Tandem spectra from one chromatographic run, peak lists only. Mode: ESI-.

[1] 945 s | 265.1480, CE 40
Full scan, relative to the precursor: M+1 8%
<MZ>96.9586 128.9944 156.9897 176.9956 178.9913 204.9908 216.9886 224.9982 244.9835 265.1480</MZ>
<ab>999 32 36 32 43 39 71 43 82 754</ab>

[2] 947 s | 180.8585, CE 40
<MZ>68.9942 79.9559 92.9923 104.9939 115.9194 132.9895 136.9825 140.9945 161.0013 163.8869 164.8947 180.8583</MZ>
<ab>15 29 12 6 6 10 20 7 14 39 21 999</ab>

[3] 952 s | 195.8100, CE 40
<MZ>61.9868 160.8412 163.8887 195.8105</MZ>
<ab>477 999 34 346</ab>

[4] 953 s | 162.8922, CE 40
<MZ>59.9175 61.9869 66.0355 68.9942 79.9558 86.9459 91.0175 92.9943 116.9196 118.9914 119.0127 119.0490 121.0394 142.9916 145.8895 162.8926</MZ>
<ab>7 38 7 17 10 6 12 162 99 24 10 11 16 59 63 999</ab>

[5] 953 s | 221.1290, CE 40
<MZ>61.9868 89.0537 94.0645 133.0437 136.0756 144.8969 145.8980 154.9917 159.8841 160.8919 161.8930 174.8794 176.1070 177.0339 180.9934 181.0094 188.8874 221.1296</MZ>
<ab>806 103 331 76 999 679 112 342 415 782 150 234 945 99 103 136 185 431</ab>

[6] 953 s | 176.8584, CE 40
<MZ>64.0548 92.9942 113.0006 115.9192 116.9948 128.9947 137.0013 141.8667 159.8842 160.8916 176.8580</MZ>
<ab>6 78 16 25 7 17 7 18 75 38 999</ab>

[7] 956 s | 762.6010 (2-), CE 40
<MZ>124.0196 134.1354 136.9414 156.7266 174.1472 177.5438 239.3649 269.4739 296.8372 626.4685 647.5656 820.4671 1091.1309</MZ>
<ab>828 653 676 706 729 638 805 737 696 795 757 999 963</ab>

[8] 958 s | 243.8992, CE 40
<MZ>61.9868 197.9058 243.8997</MZ>
<ab>999 220 187</ab>

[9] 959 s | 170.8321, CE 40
<MZ>61.9868 66.9974 80.8852 82.9923 92.9944 102.8805 102.8992 102.9985 104.9946 120.9892 124.8930 130.9929 142.9912 150.9992 170.8324</MZ>
<ab>274 18 17 30 132 19 22 31 136 58 21 23 113 33 999</ab>

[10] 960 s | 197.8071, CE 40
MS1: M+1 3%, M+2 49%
<MZ>61.9868 160.8412 162.8382 197.8074</MZ>
<ab>999 341 959 456</ab>

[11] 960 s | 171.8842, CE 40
<MZ>58.0283 61.9868 112.0754 125.8912 128.1068 130.0861 136.8618 154.0863 171.8844</MZ>
<ab>297 720 148 999 189 565 34 146 53</ab>

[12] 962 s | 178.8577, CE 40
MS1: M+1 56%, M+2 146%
<MZ>92.9942 116.9195 130.9920 134.9870 143.8639 159.0051 161.8847 162.8927 178.8576</MZ>
<ab>19 14 8 6 8 8 57 28 999</ab>

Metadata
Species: Mus musculus
MS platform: Thermo Q Exactive Plus Orbitrap
Preparation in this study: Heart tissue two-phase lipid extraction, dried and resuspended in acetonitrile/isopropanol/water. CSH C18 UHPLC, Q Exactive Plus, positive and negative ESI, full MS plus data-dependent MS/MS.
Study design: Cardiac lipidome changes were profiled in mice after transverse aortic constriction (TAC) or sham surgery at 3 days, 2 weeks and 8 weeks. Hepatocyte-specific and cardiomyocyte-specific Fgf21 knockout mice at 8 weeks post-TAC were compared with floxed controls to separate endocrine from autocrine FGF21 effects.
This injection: treatment: transverse aortic constriction; genotype: cardiomyocyte-specific Fgf21 knockout (aMHC-Cre); time: 8 weeks post-surgery; method: negative ion mode, reversed phase C18; material: heart
Dataset: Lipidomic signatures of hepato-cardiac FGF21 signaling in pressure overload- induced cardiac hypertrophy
